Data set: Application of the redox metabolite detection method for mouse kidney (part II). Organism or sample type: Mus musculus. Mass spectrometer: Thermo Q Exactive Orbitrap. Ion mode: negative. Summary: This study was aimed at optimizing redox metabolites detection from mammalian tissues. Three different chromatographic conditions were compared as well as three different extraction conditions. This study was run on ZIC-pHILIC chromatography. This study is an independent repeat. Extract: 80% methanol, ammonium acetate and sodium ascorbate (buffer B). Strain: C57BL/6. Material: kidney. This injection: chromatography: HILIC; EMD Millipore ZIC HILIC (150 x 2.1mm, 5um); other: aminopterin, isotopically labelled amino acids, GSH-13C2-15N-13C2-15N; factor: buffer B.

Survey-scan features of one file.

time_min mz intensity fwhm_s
7.55 125.900 4.9e4 18
7.57 156.943 1.5e5 82
7.57 272.944 1.3e5 16
7.57 270.946 1.2e5 16
7.57 212.076 8.3e4 19
7.57 140.919 7.9e4 16
7.57 187.109 7.6e4 13
7.57 224.763 5.0e4 7
7.60 190.036 4.3e5 28
7.60 151.997 1.0e5 21
7.60 198.041 7.8e4 25
7.60 141.092 7.8e4 37
7.60 191.989 5.0e4 15
7.62 130.015 3.2e5 25
7.62 80.917 2.5e5 19
7.62 78.919 2.2e5 24
7.62 133.014 1.7e5 33
7.62 178.815 8.1e4 16
7.65 222.915 1.1e5 18
7.65 134.973 6.3e4 28
7.65 164.981 5.2e4 15
7.67 96.970 3.6e5 6
7.67 277.086 8.1e4 13
7.67 142.917 7.8e4 18
7.67 116.080 6.1e4 76
7.67 330.862 5.6e4 12
7.67 185.118 5.4e4 30
7.67 124.988 5.1e4 13
7.67 159.077 4.8e4 12
7.70 125.900 1.3e5 7
7.70 302.007 1.2e5 15
7.70 180.926 1.2e5 10
7.70 157.051 6.2e4 42
7.71 252.884 2.1e5 17
7.71 254.882 2.1e5 18
7.71 246.898 7.7e4 7
7.72 209.934 1.5e5 10
7.72 316.880 6.6e4 6
7.72 189.003 6.4e4 10
7.72 332.860 5.1e4 13
7.72 247.994 4.9e4 7
7.74 286.912 2.4e5 9
7.74 134.865 1.4e5 9
7.74 288.909 1.3e5 6
7.74 111.020 6.8e4 18
7.74 226.012 6.8e4 6
7.74 285.073 6.1e4 13
7.74 198.892 5.0e4 6
7.74 212.928 4.9e4 6
7.76 228.993 2.4e5 10
7.76 248.945 5.7e4 6
7.77 202.036 3.2e5 30
7.77 92.928 3.1e5 12
7.77 272.054 2.4e5 7
7.77 94.925 2.3e5 7
7.77 168.836 1.4e5 9
7.77 312.908 1.2e5 7
7.77 230.968 9.2e4 9
7.77 329.923 9.1e4 7
7.77 255.822 8.0e4 9
7.77 211.931 6.1e4 7
7.77 187.061 6.0e4 6
7.77 246.947 5.7e4 6
7.79 330.919 2.6e5 7
7.79 258.056 2.0e5 9
7.79 335.050 1.9e5 9
7.79 296.052 5.5e4 13
7.79 142.999 2.1e5 24
7.79 170.833 1.9e5 10
7.79 162.839 1.7e5 9
7.79 160.842 1.3e5 7
7.79 300.009 1.2e5 19
7.79 224.980 1.1e5 9
7.79 287.052 9.7e4 18
7.79 215.033 9.3e4 9
7.79 125.900 8.6e4 6
7.79 214.971 8.0e4 6
7.79 199.000 7.8e4 22
7.79 331.053 7.5e4 7
7.79 335.992 6.6e4 4
7.79 152.884 6.4e4 6
7.79 130.957 4.7e4 7
7.82 308.995 2.9e5 7
7.82 331.028 1.3e5 6
7.82 333.995 1.3e5 10
7.82 261.025 1.0e5 25
7.82 278.088 6.5e4 4
7.82 323.079 6.4e4 4
7.82 257.819 6.3e4 6
7.82 240.051 6.1e4 13
7.82 315.985 5.6e4 4
7.82 328.169 5.3e4 3
7.84 232.046 4.8e4 7
7.84 369.099 2.7e5 14
7.84 356.120 2.2e5 8
7.84 252.944 1.6e5 7
7.84 327.057 1.6e5 7
7.84 372.115 1.1e5 4
7.84 220.007 8.9e4 13
7.84 236.938 7.2e4 6
7.84 330.131 5.8e4 6
7.87 103.004 2.4e5 15
7.87 250.947 1.7e5 24
7.87 216.954 1.5e5 7
7.87 250.145 1.4e5 9
7.87 136.863 1.1e5 13
7.87 366.982 9.0e4 4
7.87 321.044 8.7e4 9
7.87 227.071 7.1e4 4
7.87 292.192 6.8e4 4
7.87 250.153 5.7e4 4
7.89 194.985 4.1e5 25
7.89 132.868 3.8e5 37
7.89 135.022 2.0e5 9
7.89 325.040 1.9e5 9
7.89 161.026 1.8e5 6
7.89 249.042 1.5e5 9
7.89 135.018 1.3e5 6
7.89 410.963 1.1e5 4
7.89 408.966 9.6e4 6
7.89 319.140 9.2e4 4
7.89 296.962 8.4e4 12
7.89 315.057 8.3e4 4
7.89 223.057 8.3e4 9
7.89 335.992 7.8e4 4
7.89 228.205 7.4e4 6
7.89 301.104 6.6e4 4
7.89 336.988 6.5e4 3
7.89 254.033 6.4e4 4
7.89 366.973 6.3e4 4
7.89 240.003 6.3e4 4
7.89 288.145 6.1e4 6
7.89 248.060 5.6e4 6
7.92 350.073 2.0e5 18
7.92 87.020 1.9e5 21
7.92 281.050 1.1e5 6
7.92 661.030 8.9e4 4
7.92 225.186 8.2e4 4
7.92 255.032 8.1e4 4
7.94 146.082 3.7e5 18
7.94 454.154 2.6e5 6
7.94 235.170 2.0e5 9
7.94 309.014 1.1e5 4
7.94 307.048 8.8e4 4
7.97 138.037 2.0e5 12
7.97 403.556 1.8e5 12
7.97 346.117 1.5e5 4
7.97 250.145 1.3e5 4
7.97 275.041 1.3e5 4
7.97 239.059 9.5e4 6
7.97 349.039 8.3e4 4
7.97 453.043 7.8e4 4
7.97 384.119 7.8e4 13
7.97 241.144 7.4e4 4
7.97 246.057 6.7e4 4
7.99 432.172 2.4e5 7
7.99 339.200 1.3e5 9
7.99 226.996 9.4e4 4
7.99 223.134 7.4e4 6
8.02 279.037 3.1e5 16
8.02 241.217 2.0e5 9
8.02 404.057 1.6e5 4
8.02 252.944 1.4e5 7
8.02 246.046 1.0e5 4
8.02 296.952 9.7e4 4
8.02 220.119 8.7e4 7
8.04 279.040 2.1e5 12
8.04 295.013 1.4e5 7
8.04 279.032 1.3e5 4
8.04 349.039 1.1e5 4
8.04 279.073 9.4e4 7
8.04 224.083 9.0e4 6
8.04 368.979 9.0e4 4
8.04 269.248 8.5e4 4
8.04 437.073 7.4e4 9
8.06 391.001 4.1e5 14
8.06 254.697 3.4e5 4
8.06 509.027 2.4e5 11
8.06 173.093 2.2e5 16
8.06 297.047 2.0e5 6
8.06 353.005 1.7e5 15
8.06 223.028 1.3e5 4
8.06 459.054 1.2e5 12
8.06 227.072 1.1e5 4
8.06 467.042 1.1e5 10
8.09 309.023 3.7e5 16
8.09 120.012 2.9e5 18
8.09 135.040 2.9e5 7
8.09 157.087 1.4e5 6
8.09 309.014 1.1e5 10
8.09 511.024 1.1e5 4
8.09 366.982 1.1e5 4
8.09 249.042 1.1e5 4
8.09 246.057 8.4e4 4
8.11 445.051 2.3e5 9
8.11 135.015 2.7e5 6
8.11 429.074 1.8e5 10
8.11 357.030 1.5e5 4
8.11 341.147 1.3e5 15
8.11 587.093 9.7e4 9
8.11 296.962 8.8e4 4
8.11 228.205 8.8e4 4
8.11 510.031 7.4e4 4
8.11 392.997 6.5e4 4
8.11 249.171 6.3e4 4
8.11 670.138 6.2e4 4
8.14 609.088 2.7e5 9
8.14 397.023 1.7e5 16
8.14 295.053 1.7e5 22
8.14 190.987 1.5e5 12
8.14 603.071 1.3e5 12
8.14 617.076 1.0e5 6
8.14 335.043 9.8e4 9
8.14 254.697 8.2e4 4
8.14 320.093 8.0e4 4
8.14 241.145 7.8e4 4
8.14 235.121 6.4e4 4
8.14 298.947 6.0e4 4
8.16 403.063 1.3e5 7
8.16 316.068 1.0e5 6
8.16 315.020 1.0e5 6
8.16 193.943 7.6e4 10
8.16 358.994 7.4e4 4
8.16 350.997 7.2e4 4
8.16 244.998 6.7e4 6
8.16 371.066 6.2e4 4
8.16 234.986 5.1e4 4
8.19 96.977 3.2e5 45
8.19 316.981 2.3e5 16
8.19 219.012 1.9e5 15
8.19 137.036 1.3e5 6
8.19 239.060 1.1e5 6
8.19 221.182 8.0e4 4
8.19 240.003 7.0e4 6
8.19 249.171 6.5e4 4
8.19 315.985 6.4e4 6
8.19 239.016 6.2e4 11
8.19 297.153 5.6e4 4
8.19 301.034 5.3e4 16
8.21 123.902 3.7e5 79
8.21 315.031 2.7e5 9
8.21 238.007 2.4e5 24
8.21 125.900 1.7e5 10
8.21 135.039 1.6e5 6
8.21 175.022 1.4e5 10
8.21 86.000 1.0e5 48
8.21 437.026 1.0e5 9
8.21 349.039 9.8e4 7
8.21 335.992 9.6e4 5
8.21 326.098 9.5e4 12
8.21 172.986 9.0e4 7
8.21 293.074 8.2e4 9
8.21 312.168 8.2e4 4
8.21 331.029 7.6e4 9
8.21 279.233 7.5e4 16
8.21 227.071 7.1e4 4
8.21 464.991 6.4e4 4
8.21 372.990 6.3e4 7
8.21 228.205 6.3e4 6
8.21 473.051 5.1e4 7
8.21 458.058 4.9e4 3
8.21 334.047 4.7e4 5
8.24 197.004 3.0e5 15
8.24 220.007 2.0e5 15
8.24 337.013 1.1e5 9
8.24 134.047 9.5e4 12
8.24 145.051 8.4e4 22
8.24 136.863 6.1e4 15
8.24 273.109 6.0e4 14
8.24 358.994 5.8e4 4
8.24 287.039 5.3e4 4
8.26 324.099 2.1e5 9
8.26 333.995 1.5e5 17
8.26 315.056 1.2e5 12
8.26 200.174 7.0e4 15
8.26 172.970 6.2e4 9
8.26 309.995 5.9e4 9
8.26 278.950 5.4e4 8
8.26 221.182 5.3e4 5
8.26 131.071 5.2e4 7
8.26 221.155 4.9e4 4
8.26 260.985 4.8e4 7
8.28 594.063 1.1e5 11
8.29 262.976 1.9e5 15
8.29 327.057 1.8e5 15
8.29 224.083 8.0e4 18
8.29 170.028 6.6e4 39
8.29 190.036 6.6e4 22
8.29 179.019 6.6e4 9
8.29 137.024 6.2e4 36
8.29 146.018 5.8e4 6
8.29 274.130 5.6e4 10
8.31 317.109 2.1e5 13
8.31 302.969 7.7e4 15
8.31 157.037 3.6e5 21
8.31 386.973 1.3e5 12
8.31 372.124 8.3e4 10
8.31 276.932 7.4e4 16
8.31 223.028 6.9e4 15
8.31 169.087 6.4e4 10
8.31 161.009 5.8e4 9
8.31 92.022 5.8e4 42
8.31 230.980 5.3e4 10
8.31 336.899 5.1e4 3
8.31 97.004 4.7e4 9
8.34 217.048 4.4e5 15
8.34 202.036 3.4e5 18
8.34 208.935 2.7e5 16
8.34 210.932 1.3e5 16
8.34 135.045 8.8e4 27
8.34 116.928 5.5e4 18
8.34 247.046 4.8e4 9
8.36 275.041 3.1e5 28
8.36 258.921 1.0e5 22
8.36 235.121 7.0e4 23
8.36 140.966 6.9e4 22
8.36 262.907 6.4e4 13
8.36 154.087 5.8e4 21
8.36 244.067 5.5e4 9
8.36 142.999 4.9e4 15
8.36 211.134 4.8e4 7
8.38 243.046 7.1e4 12
8.38 285.046 6.0e4 13
8.39 203.054 2.1e5 13
8.39 226.996 1.6e5 21
8.39 198.954 9.7e4 30
8.39 174.041 6.4e4 22
8.39 122.033 5.8e4 28
8.39 375.115 4.7e4 23
8.41 246.930 5.1e4 16
8.41 116.960 1.4e5 52
8.41 204.913 1.3e5 25
8.41 288.120 1.1e5 15
8.41 162.960 8.7e4 24
8.41 244.906 7.1e4 19
8.41 320.093 6.8e4 13
8.41 328.925 5.8e4 23
8.41 235.954 5.6e4 15
8.41 376.137 5.4e4 12
8.41 201.113 4.9e4 10
8.41 257.925 4.8e4 11
8.44 122.968 3.4e5 28
8.44 135.945 1.7e5 56
8.44 140.978 1.7e5 24
8.44 232.925 1.1e5 12
8.44 74.994 9.4e4 43
8.44 320.896 8.1e4 12
8.44 298.914 8.1e4 21
8.44 180.958 7.5e4 18
8.44 138.942 6.6e4 19
8.44 228.993 6.6e4 25
8.44 194.940 5.3e4 18
8.44 313.931 5.2e4 3
8.44 103.040 5.2e4 28
8.46 154.947 1.6e5 22
8.46 173.957 9.6e4 25
8.46 155.071 6.2e4 24
8.46 220.936 5.1e4 10
8.49 188.939 3.3e5 27
8.49 156.943 1.8e5 24
8.49 222.915 1.3e5 19
8.49 135.025 1.3e5 10
8.49 294.904 7.1e4 20
8.49 174.955 7.1e4 30
8.49 184.968 5.6e4 21
8.49 250.947 5.3e4 7
8.49 166.957 5.0e4 19
8.51 119.035 2.3e5 7
8.51 206.950 1.2e5 30
8.51 135.025 1.0e5 19
8.51 284.125 7.6e4 21
8.51 240.871 4.8e4 5
8.54 228.932 2.5e5 21
8.54 300.076 9.5e4 22
8.54 135.037 4.7e4 9
8.56 350.073 8.9e4 16
8.56 96.977 2.3e5 9
8.56 228.999 9.6e4 18
8.56 91.040 6.1e4 28
8.56 174.013 5.2e4 30
8.56 94.984 5.1e4 9
8.59 135.036 1.2e5 12
8.59 153.020 1.1e5 21
8.59 146.046 6.2e4 12
8.59 107.934 5.1e4 27
8.59 74.991 5.0e4 37
8.59 228.205 4.8e4 7
8.61 308.099 1.7e5 15
8.61 105.936 1.1e5 39
8.61 99.009 8.1e4 4
8.61 203.104 7.0e4 13
8.61 141.092 6.7e4 34
8.61 111.009 6.3e4 21
8.61 127.076 6.2e4 39
8.61 146.025 5.8e4 34
8.64 299.025 5.6e4 12
8.64 141.980 5.1e4 16
8.64 244.990 4.7e4 13
8.66 141.017 3.3e5 22
8.66 112.986 1.9e5 34
